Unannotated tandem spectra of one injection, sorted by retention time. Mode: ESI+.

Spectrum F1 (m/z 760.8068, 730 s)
Peak m/z    Height (%)
158.9640    19
200.9633    25
226.9541    100
336.9326    33
362.9310    23
393.2902    17
404.9217    17
417.9334    17
420.8854    30
422.8784    15
430.9152    34
439.0370    18
489.0796    17
489.8831    15
491.1746    18
495.5865    15
498.8955    16
513.0568    16
520.1042    15
522.5960    17
580.9263    15
608.8701    16

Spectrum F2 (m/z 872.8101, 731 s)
Peak m/z    Height (%)
158.9624    15
174.9386    17
226.9519    100
226.9896    16
227.9582    30
294.9464    14
362.9265    17
363.0267    14
422.8832    18
430.9174    97
431.9019    17
461.9042    13
498.9021    21
508.0875    16
566.8890    22
582.8754    13
605.9075    16
634.8780    23
686.8775    14
702.8853    22
770.8442    24
869.7814    13

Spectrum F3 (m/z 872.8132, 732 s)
Peak m/z    Height (%)
158.9692    30
226.9553    100
362.9226    87
363.9410    18
364.9289    18
430.9244    79
448.9082    17
465.2207    17
498.9041    28
566.8904    45
609.8869    23
634.8826    25
635.8732    20
702.8615    18
741.8992    18
770.8491    32
771.8397    24
838.8394    30
839.8799    18
840.8506    16
869.7847    22
870.7621    20

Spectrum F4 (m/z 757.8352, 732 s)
Peak m/z    Height (%)
158.9631    15
226.9541    100
228.9609    18
263.1248    17
281.1292    15
333.9642    18
336.9229    16
352.9028    14
362.9306    26
404.9176    16
420.8781    23
430.9168    32
431.9225    15
472.9038    15
485.8847    15
488.8789    15
540.8928    24
566.8945    33
605.9221    15
624.8404    14
689.6028    15
690.6224    15

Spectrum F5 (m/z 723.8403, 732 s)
Peak m/z    Height (%)
158.9665    26
226.9527    100
265.9594    18
294.9430    19
311.9218    17
362.9320    61
386.8393    19
393.1198    17
397.2343    20
401.9447    20
402.1682    17
430.9183    48
430.9800    16
447.9128    24
447.9937    17
472.8942    16
472.9259    25
498.9414    21
537.9133    26
634.8763    16
685.4468    48
702.8649    22

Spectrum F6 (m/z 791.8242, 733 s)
Peak m/z    Height (%)
120.0006    16
158.9627    38
226.9502    100
227.9621    16
229.9527    13
294.9430    15
344.1850    15
362.9192    14
378.9029    15
381.3047    14
420.1944    14
430.9182    39
431.9219    16
469.9245    40
485.1941    14
498.9771    14
522.5943    17
540.8959    15
566.8832    40
606.9072    17
634.8718    14
702.8494    21

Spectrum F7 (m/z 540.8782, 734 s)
Peak m/z    Height (%)
107.9737    14
129.9879    26
158.9643    48
174.9539    14
197.9801    14
200.9539    100
203.0678    17
204.0616    15
226.9487    42
227.9651    16
265.7128    12
265.9644    21
268.0635    13
276.9535    18
282.3050    12
310.9278    12
336.9255    27
369.1573    15
520.5624    15
537.5683    12
539.3324    16
539.3648    12

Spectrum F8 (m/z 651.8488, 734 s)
Peak m/z    Height (%)
106.9525    14
129.9893    24
158.9611    35
190.9209    12
200.9562    14
226.9534    100
227.9651    14
242.9247    46
265.9614    15
268.9310    13
295.1071    12
311.9203    14
335.2238    16
336.9434    12
362.9315    21
379.3369    14
400.2148    16
401.9452    12
437.1955    14
447.1010    13
472.8930    15
611.5443    12

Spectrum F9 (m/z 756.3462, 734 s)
Peak m/z    Height (%)
129.9938    18
177.0530    18
226.9519    100
235.1302    13
346.9486    12
362.9301    28
397.2660    15
406.9597    14
414.9481    13
417.8884    15
420.8885    15
430.9135    34
485.8957    21
486.9359    13
488.8746    13
498.9030    14
554.9412    15
561.1141    16
622.8867    14
689.6184    16
712.4245    13
744.8391    18

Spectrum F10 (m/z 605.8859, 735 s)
Peak m/z    Height (%)
129.9910    27
130.9941    15
158.9692    16
174.9355    22
200.9541    59
221.9711    21
226.9555    100
227.9572    16
244.9443    27
264.9250    16
265.9631    41
266.9730    16
310.9242    22
336.9277    43
363.9257    17
369.1917    17
392.9302    16
435.2709    18
438.2031    17
565.5637    20
602.9567    25
603.5482    17

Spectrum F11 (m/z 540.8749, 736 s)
Peak m/z    Height (%)
90.9805     9
129.9888    13
134.9945    9
158.9667    15
159.9633    14
175.0302    10
197.9822    15
199.0043    11
200.9537    100
201.8953    12
201.9592    19
226.9571    19
228.9517    13
235.1270    12
242.9300    12
243.9485    15
259.1711    11
270.9812    11
276.1657    15
279.0972    12
298.9073    11
397.8214    9

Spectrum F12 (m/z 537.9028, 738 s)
Peak m/z    Height (%)
128.9701    10
129.9879    70
158.9572    11
198.9755    13
199.9881    12
200.9542    100
226.9498    30
241.0445    12
241.1125    13
261.1034    12
265.9625    24
266.9664    13
267.1258    11
270.2805    9
282.2714    9
282.2948    14
298.9072    10
301.2308    9
391.2277    11
410.1173    9
477.2784    12
535.3751    8

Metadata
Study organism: Scleractinia
Mass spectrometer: maXis
Preparation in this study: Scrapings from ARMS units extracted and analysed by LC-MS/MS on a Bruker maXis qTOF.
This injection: setting: coral reef with pH gradient, Papua New Guinea; method: maXis qTOF LC-MS; material: ARMS unit scrapings
Study: Papua New Guinea pH gradient ARMS
